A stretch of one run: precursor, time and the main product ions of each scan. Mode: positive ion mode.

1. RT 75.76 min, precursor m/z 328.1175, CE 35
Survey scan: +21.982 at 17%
269.068/100.0
309.195/39.5
310.220/18.5
307.194/8.8
286.153/7.4
227.102/4.8
212.993/4.2
129.000/3.7
127.008/3.5
249.180/3.3
126.159/3.0
287.128/2.9
215.034/2.7
140.984/2.3
116.969/2.1
292.181/2.1

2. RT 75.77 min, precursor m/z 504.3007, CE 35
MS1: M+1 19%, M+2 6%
470.005/100.0
469.182/27.3
252.068/21.9
208.125/13.5
250.996/13.4
206.987/11.9
301.091/8.1
296.070/7.9
295.044/6.6
339.855/6.2
428.071/6.1
351.958/5.2
398.132/5.0
427.439/4.8
278.960/4.7
339.201/3.9
351.068/3.4
264.176/3.4
307.929/3.2
279.900/3.1
487.199/2.9
395.869/2.8
338.347/2.5
396.988/2.1
147.004/2.1

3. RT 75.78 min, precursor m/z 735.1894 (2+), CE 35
592.079/100.0

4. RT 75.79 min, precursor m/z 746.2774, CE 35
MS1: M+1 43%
602.403/100.0
603.175/61.6
704.882/50.0
687.165/33.3
729.655/29.9
682.367/29.2
664.656/26.5
573.589/26.4
620.553/19.8
722.652/18.4
548.214/18.1
429.976/17.7
491.678/17.6
671.365/17.5
665.480/17.2
625.731/16.8
672.426/16.2
323.089/15.9
593.620/15.7
667.167/14.9
613.435/14.8
705.626/14.3
369.082/14.2
713.408/14.0
604.310/13.6
237.078/13.4
473.228/13.4
356.713/12.9
460.175/12.5
709.858/12.5
461.946/12.4
727.423/12.1
383.134/12.0
728.219/11.6
533.454/11.6
528.922/10.6

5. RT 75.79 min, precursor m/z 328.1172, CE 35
269.124/100.0
309.220/51.9
310.224/30.0
315.883/7.6
286.060/6.9
306.974/6.8
213.013/4.3
227.166/3.9
215.134/3.9
155.076/3.1
248.755/2.9
287.100/2.6
126.911/2.5
282.287/2.3
142.974/2.3
129.161/2.3
203.111/2.1
153.048/2.0

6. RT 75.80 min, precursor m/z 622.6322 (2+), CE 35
479.020/100.0
671.149/59.2
672.887/56.1
672.227/50.8
495.529/32.3
286.062/24.4
605.320/17.4
957.796/16.9
286.943/15.1
604.530/14.3
496.468/10.9
956.704/9.7
568.949/8.4
958.618/8.3
563.453/7.6
669.088/7.1
535.307/6.8
335.857/6.2
456.711/6.0
592.496/5.7
203.069/5.5
479.936/5.2
377.345/5.0
531.460/4.7
576.555/4.6
352.762/4.3
561.669/4.2
600.352/4.1
401.073/4.0
311.914/3.9
288.259/3.8
512.565/3.7
536.554/3.6
308.252/3.6
492.078/3.2
470.228/3.2

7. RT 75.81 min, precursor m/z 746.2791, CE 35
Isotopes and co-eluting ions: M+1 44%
727.966/100.0
323.208/94.5
571.658/62.4
711.399/57.1
728.572/53.6
665.315/51.7
687.539/50.6
602.739/48.6
703.708/48.1
459.549/47.7
615.307/47.5
644.941/44.6
593.709/43.2
546.380/33.3
517.688/33.0
643.879/32.0
547.882/31.5
685.594/29.7
517.063/28.1
525.034/27.5
697.647/26.4
344.994/24.2
443.214/24.1
704.904/24.0
399.413/23.6
538.196/23.4
680.018/22.6
573.254/22.0
486.441/21.9
369.327/21.9
535.000/20.5
576.452/19.7
373.060/19.7
367.753/19.4
669.161/19.0
439.197/18.9

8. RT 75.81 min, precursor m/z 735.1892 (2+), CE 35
592.050/100.0

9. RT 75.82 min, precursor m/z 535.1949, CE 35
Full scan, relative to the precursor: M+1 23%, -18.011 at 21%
373.109/100.0
491.262/61.7
476.176/40.8
517.498/27.6
475.466/25.2
477.184/24.1
489.012/21.7
516.808/21.5
335.139/20.0
177.022/15.5
163.063/14.9
471.484/14.6
407.255/14.6
474.132/11.9
499.312/11.3
309.285/11.0
321.125/10.3
415.449/9.8
520.263/8.7
433.229/8.4
447.349/8.1
492.793/7.7
463.661/7.5
287.094/7.2
331.248/6.9
513.142/6.6
408.945/6.5
343.282/6.3
521.196/5.8
193.036/5.7
323.338/5.6
400.939/5.6
381.127/5.6
379.166/5.5
305.156/5.4
391.469/5.1

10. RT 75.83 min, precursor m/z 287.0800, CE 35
203.014/100.0
201.954/2.4

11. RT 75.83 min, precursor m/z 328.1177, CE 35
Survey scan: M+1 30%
269.100/100.0
309.229/59.4
310.257/34.3
306.995/10.6
286.210/8.1
315.686/7.9
213.134/7.6
249.147/7.0
227.173/5.7
291.199/4.7
281.165/4.6
203.154/4.4
126.970/3.5
215.119/2.8
287.161/2.7
299.114/2.5
300.210/2.4
267.183/2.3
169.084/2.3
250.121/2.1
128.977/2.1

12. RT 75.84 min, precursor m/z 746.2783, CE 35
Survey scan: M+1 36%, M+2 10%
602.453/100.0
705.083/60.3
323.221/41.1
728.598/23.2
493.160/23.1
660.285/16.6
683.180/16.6
534.856/15.2
727.561/14.2
529.756/12.8
311.383/12.5
429.221/12.5
389.462/11.5
603.152/11.2
656.830/11.1
542.219/10.9
440.509/10.7
682.229/10.6
541.442/10.4
659.305/9.5
710.517/9.3
341.169/8.6
709.730/8.6
378.196/8.1
271.309/8.0
570.192/8.0
583.202/8.0
488.790/7.8
615.172/7.8
672.032/7.7
376.997/7.5
642.088/7.4
599.456/7.2
546.694/6.8
253.289/6.8
597.059/6.8

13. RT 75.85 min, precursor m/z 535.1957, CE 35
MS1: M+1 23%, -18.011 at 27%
373.079/100.0
517.335/63.6
491.256/61.1
489.078/57.1
476.163/51.5
177.167/41.5
341.122/27.4
475.356/24.2
477.386/19.1
163.131/18.5
490.090/15.8
492.194/13.7
293.154/13.4
473.523/13.4
255.192/12.8
447.225/12.7
474.440/11.9
406.227/11.3
433.352/11.1
461.299/11.1
377.403/9.5
355.079/9.2
499.599/9.1
291.322/8.6
363.223/8.3
451.119/7.9
329.120/7.5
321.159/7.3
520.365/7.2
227.132/6.9
253.066/6.8
235.152/6.5
179.042/6.5
164.049/6.2
309.240/5.7
342.947/5.6

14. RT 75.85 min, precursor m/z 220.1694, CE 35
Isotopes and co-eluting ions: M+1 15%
121.973/100.0
104.922/26.6

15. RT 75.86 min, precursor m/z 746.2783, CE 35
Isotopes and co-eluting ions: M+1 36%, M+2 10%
729.220/100.0
617.422/90.1
599.819/75.7
437.331/63.0
444.658/53.5
728.613/48.5
419.291/43.3
657.402/41.8
460.158/39.0
687.232/32.6
701.127/31.1
593.319/31.0
541.128/30.0
730.674/29.2
311.096/29.1
665.371/28.7
212.938/28.0
702.823/28.0
652.061/25.4
243.283/25.0
716.480/24.3
417.211/23.9
623.403/23.2
663.674/23.1
535.501/21.9
325.084/21.6
629.457/21.5
673.648/21.4
659.486/20.3
538.772/18.2
575.253/18.2
622.104/18.2
645.851/17.0
433.441/17.0
366.271/17.0
341.254/15.5

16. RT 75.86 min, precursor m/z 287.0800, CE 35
202.987/100.0

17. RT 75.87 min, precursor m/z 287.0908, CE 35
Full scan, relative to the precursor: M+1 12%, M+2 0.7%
202.919/100.0

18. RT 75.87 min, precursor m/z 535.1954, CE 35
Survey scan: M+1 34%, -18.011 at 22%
373.011/100.0
475.967/77.1
491.104/54.8
517.617/50.5
177.083/43.3
489.213/39.9
163.003/35.6
477.330/28.3
474.246/27.4
520.195/27.3
492.178/16.5
516.494/15.7
392.378/13.3
277.276/13.2
484.023/11.3
488.377/10.9
507.135/10.6
287.068/10.0
419.222/9.3
435.431/8.9
249.085/8.0
499.242/7.8
405.289/7.7
451.281/7.4
291.345/7.3
433.374/7.2
309.193/7.0
447.272/7.0
493.208/6.9
323.340/6.8
508.423/6.7
179.000/6.4
403.434/6.0
329.115/6.0
336.944/6.0
367.155/5.9

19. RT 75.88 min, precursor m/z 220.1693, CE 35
121.993/100.0
104.941/24.8

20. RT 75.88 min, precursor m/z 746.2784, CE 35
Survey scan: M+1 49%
728.672/100.0
437.191/97.5
729.632/93.3
687.251/76.3
622.089/45.2
464.821/44.8
527.234/42.4
535.217/42.2
603.767/41.7
525.122/38.8
531.232/38.0
324.665/37.8
519.342/37.0
711.104/36.8
434.161/36.2
289.273/35.6
429.155/34.4
494.894/32.0
676.678/31.0
693.833/30.0
483.161/29.9
649.360/29.0
405.388/28.6
566.306/26.5
689.532/26.5
356.844/26.2
412.489/25.4
486.662/25.4
598.387/25.4
340.279/25.1
269.221/25.0
328.836/23.1
310.107/23.1
555.520/23.1
435.241/21.9
507.165/20.8

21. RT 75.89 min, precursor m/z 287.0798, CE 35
202.999/100.0
202.105/2.4

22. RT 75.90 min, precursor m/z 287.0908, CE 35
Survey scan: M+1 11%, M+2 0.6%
202.991/100.0

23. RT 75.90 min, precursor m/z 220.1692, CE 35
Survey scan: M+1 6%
121.962/100.0
104.949/25.4

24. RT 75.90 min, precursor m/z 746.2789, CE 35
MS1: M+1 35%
394.907/100.0
518.924/88.1
584.452/79.9
437.176/79.3
516.339/73.0
365.230/69.0
467.258/68.6
643.826/67.0
700.983/65.4
595.078/63.1
617.410/56.2
603.752/55.3
647.201/52.0
666.298/52.0
550.464/47.0
645.462/45.8
711.481/45.3
447.675/42.3
729.041/40.7
548.120/40.5
582.281/40.5
376.748/38.9
547.196/38.8
409.502/38.7
455.222/35.5
295.300/35.3
667.040/33.7
462.470/33.7
602.107/32.2
704.116/32.1
728.159/30.8
702.692/30.5
309.217/29.4
719.581/29.2
729.693/26.1
503.040/26.1

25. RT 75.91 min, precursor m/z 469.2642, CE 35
451.377/100.0
450.397/28.0
409.366/15.7
411.408/15.1
427.978/14.6
184.146/14.3
357.154/10.0
326.222/9.2
279.175/8.4
449.190/8.2
345.099/7.4
209.116/7.2
460.981/7.1
245.065/7.0
383.160/6.7
295.202/6.7
378.998/6.4
251.180/6.1
398.653/6.1
297.373/5.4
241.157/4.9
286.080/4.3
423.209/4.1
283.349/3.8
325.267/3.8
351.421/3.8
206.254/3.3
145.185/3.1
424.975/2.9
407.088/2.9
284.848/2.8
309.193/2.8
367.232/2.8
271.002/2.8
277.258/2.6
441.196/2.6

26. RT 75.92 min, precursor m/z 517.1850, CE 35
485.207/100.0
323.202/61.5
177.000/57.1
291.100/43.4
354.907/15.7
499.276/8.0
198.991/7.4
270.947/5.9
393.234/4.8
498.574/4.7
160.912/4.5
443.234/4.3
311.075/3.5
385.216/3.1
263.114/2.9
364.279/2.7
230.974/2.7
347.387/2.6
349.203/2.6
456.550/2.5
162.935/2.5
277.025/2.4
374.323/2.4
345.204/2.2
369.123/2.0
363.143/2.0

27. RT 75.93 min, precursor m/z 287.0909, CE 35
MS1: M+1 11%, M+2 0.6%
202.964/100.0

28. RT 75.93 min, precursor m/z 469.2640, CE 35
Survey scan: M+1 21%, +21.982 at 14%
451.413/100.0
428.083/52.0
450.467/43.3
184.047/26.8
381.364/25.7
411.025/24.6
325.192/20.3
445.505/17.8
341.168/16.3
409.288/15.7
237.121/13.7
326.383/11.6
341.953/10.2
353.387/10.0
329.146/9.7
421.355/8.4
268.296/8.3
454.730/8.1
185.171/8.0
307.016/8.0
367.209/7.5
350.985/7.3
387.479/7.3
423.295/6.9
385.071/6.8
256.948/6.8
256.149/6.8
345.247/6.7
327.251/6.7
269.007/6.2
285.977/6.0
426.025/5.6
397.322/5.4
444.838/5.2
349.221/5.1
453.936/4.9

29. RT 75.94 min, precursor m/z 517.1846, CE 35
485.282/100.0
323.040/70.8
177.088/36.8
291.143/35.0
499.371/20.9
354.930/12.0
199.119/7.0
270.854/6.8
311.269/6.6
443.271/5.7
393.172/4.4
373.942/4.4
148.965/4.3
267.105/3.8
329.060/3.8
295.074/3.6
349.372/3.3
255.126/3.1
184.122/3.1
259.100/2.7
337.386/2.6
340.031/2.5
327.342/2.4
385.216/2.3
274.859/2.3
459.363/2.2
458.661/2.2

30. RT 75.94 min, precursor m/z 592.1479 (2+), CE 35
449.300/100.0
457.957/13.3
458.971/6.7

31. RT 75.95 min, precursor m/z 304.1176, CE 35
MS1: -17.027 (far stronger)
258.120/100.0
286.174/88.8
269.255/27.4
131.955/21.4
275.980/20.7
285.244/18.7
290.286/16.7
256.065/14.8
260.024/14.5
136.038/12.4
203.147/9.4
233.136/7.9
242.139/7.9
130.995/7.8
289.332/7.7
149.104/6.9
205.063/6.9
150.075/6.4
161.929/6.4
175.130/6.2
268.304/6.2
192.246/5.9
109.029/5.4
287.078/5.4

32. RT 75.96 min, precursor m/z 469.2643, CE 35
451.326/100.0
428.115/69.1
311.360/58.0
450.666/49.8
267.880/40.9
423.799/40.2
407.349/36.7
349.374/30.3
380.909/30.2
367.265/29.0
352.843/24.7
409.243/21.9
424.477/21.8
215.183/19.8
307.047/19.8
393.194/18.1
308.174/18.0
185.152/17.9
264.988/16.2
411.175/16.0
211.180/15.6
181.043/14.9
439.298/12.6
313.261/12.5
266.111/12.4
351.297/12.4
325.317/12.1
355.028/11.9
277.120/11.6
221.961/11.1
149.188/11.0
253.143/10.5
442.036/9.5
251.179/9.2
421.144/8.7
364.935/7.7

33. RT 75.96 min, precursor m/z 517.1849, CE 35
485.193/100.0
323.187/81.5
291.202/59.4
177.113/59.3
355.065/27.6
499.358/18.8
393.112/9.3
253.060/6.1
295.152/5.1
251.307/4.9
461.400/4.5
385.097/4.1
489.505/3.9
199.023/3.8
321.203/3.7
445.276/3.5
400.997/3.5
407.415/3.5
255.038/3.2
429.232/3.1
271.145/3.0
382.201/3.0
508.199/3.0
296.971/2.8
347.212/2.7
356.752/2.6
161.055/2.6
191.167/2.5
211.238/2.4
147.138/2.3
194.973/2.2
498.324/2.2
444.459/2.1
383.265/2.0

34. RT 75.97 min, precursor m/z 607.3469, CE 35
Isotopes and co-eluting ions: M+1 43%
271.118/100.0
395.207/67.9
475.111/60.0
589.297/59.2
463.298/43.0
571.288/32.7
339.300/31.3
267.226/27.1
269.188/20.2
464.262/16.2
303.225/15.6
377.324/14.9
533.289/14.9
321.163/13.0
529.415/11.8
479.411/11.6
553.316/11.0
285.270/7.7
195.138/7.6
275.255/6.4
547.212/5.3
511.350/4.9
411.110/4.8
297.240/4.8
257.233/4.8
349.294/4.7
359.351/4.5
445.359/4.5
287.116/4.3
249.194/4.1
525.351/4.0
461.343/3.9
177.130/3.8
403.314/3.8
413.174/3.8
212.876/3.8

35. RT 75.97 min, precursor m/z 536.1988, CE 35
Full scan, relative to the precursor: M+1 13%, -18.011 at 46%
518.090/100.0
477.171/57.0
490.318/41.0
393.036/28.7
492.167/21.0
462.229/20.3
521.332/20.1
493.088/18.3
478.321/17.8
518.736/17.1
164.024/16.8
516.952/15.4
446.352/15.0
374.143/13.6
504.366/12.7
330.099/12.7
455.432/12.0
476.203/11.6
503.018/11.6
392.210/10.9
292.953/10.1
255.068/9.6
471.467/9.2
176.840/8.3
431.489/8.3
519.451/8.0
482.202/7.2
308.386/7.2
327.070/7.0
362.233/7.0
169.064/6.6
197.045/6.5
349.184/6.3
465.241/6.0
406.381/5.8
287.297/5.8

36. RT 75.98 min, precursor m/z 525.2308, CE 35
507.450/100.0
465.366/67.8
437.249/44.4
506.584/36.9
317.290/35.5
335.052/32.9
467.282/32.0
451.099/31.6
493.243/23.4
293.331/20.9
410.836/20.2
449.097/19.7
479.542/19.6
462.823/19.1
309.215/18.0
381.378/17.7
488.995/17.6
361.370/15.7
179.031/15.3
402.064/13.4
295.151/13.0
261.286/13.0
415.368/12.8
271.209/12.4
206.145/11.9
483.775/11.9
375.071/11.4
447.281/11.0
435.133/10.9
393.295/10.8
172.938/10.5
277.143/10.4
436.437/9.1
459.110/8.6
251.304/8.4
350.196/8.2

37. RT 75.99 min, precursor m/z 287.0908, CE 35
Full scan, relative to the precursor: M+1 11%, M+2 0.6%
203.036/100.0
204.036/62.5
201.038/2.0

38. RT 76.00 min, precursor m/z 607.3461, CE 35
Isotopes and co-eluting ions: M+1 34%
271.042/100.0
395.309/94.4
475.070/68.9
589.364/65.2
463.380/50.2
339.278/47.6
571.448/32.9
267.108/22.4
377.240/21.7
321.155/20.4
269.197/18.5
553.385/15.9
479.277/15.3
285.219/13.8
529.316/13.4
464.271/12.1
515.352/11.4
533.265/11.2
445.238/11.0
411.216/10.1
195.228/10.1
275.239/8.8
379.310/8.3
359.213/7.7
287.218/7.1
257.262/6.5
487.314/5.7
543.462/5.0
335.275/5.0
361.241/5.0
389.260/4.9
461.314/4.8
393.342/4.5
313.133/4.4
371.378/4.4
197.185/4.4

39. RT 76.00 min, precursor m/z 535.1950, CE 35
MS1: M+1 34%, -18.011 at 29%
518.257/100.0
386.261/71.8
492.169/64.6
477.220/61.9
500.043/58.9
490.053/48.8
449.550/48.6
458.804/42.1
358.125/42.0
362.740/40.6
165.110/37.5
502.936/34.2
457.326/31.0
441.188/24.6
288.226/23.5
372.315/21.2
520.465/20.5
412.843/18.0
432.508/18.0
264.326/18.0
464.218/17.9
373.041/17.9
326.061/17.8
344.172/17.2
462.181/15.3
447.151/13.5
218.237/12.8
378.270/12.7
319.847/12.7
343.304/12.5
404.173/12.1
491.222/12.0
212.126/12.0
519.435/10.3
308.311/10.3
255.250/10.1

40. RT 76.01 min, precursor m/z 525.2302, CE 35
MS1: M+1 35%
507.799/100.0
382.229/54.0
368.296/47.6
508.796/46.9
466.308/41.9
383.161/34.6
310.260/31.1
437.409/27.2
462.385/26.2
489.340/25.8
480.092/24.5
469.278/19.3
448.337/18.3
283.272/16.3
471.687/14.6
221.938/14.5
272.274/14.4
438.354/12.8
509.443/12.6
191.211/12.1
196.187/12.0
212.143/11.6
511.345/11.6
393.344/11.5
244.182/11.3
269.968/10.9
406.169/10.3
184.052/10.3
278.114/9.7
306.333/9.7
400.241/9.7
223.231/9.6
454.858/9.1
464.264/9.1
340.311/8.8
409.120/8.5

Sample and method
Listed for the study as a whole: Petroselinum crispum, blank sample
Mass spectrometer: LTQ-FT (Thermo Fisher Scientific)
This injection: treatment: greenhouse grown; tissue: shoot; organism: Petroselinum crispum
Project: LC-MS analysis of parsley
Accession: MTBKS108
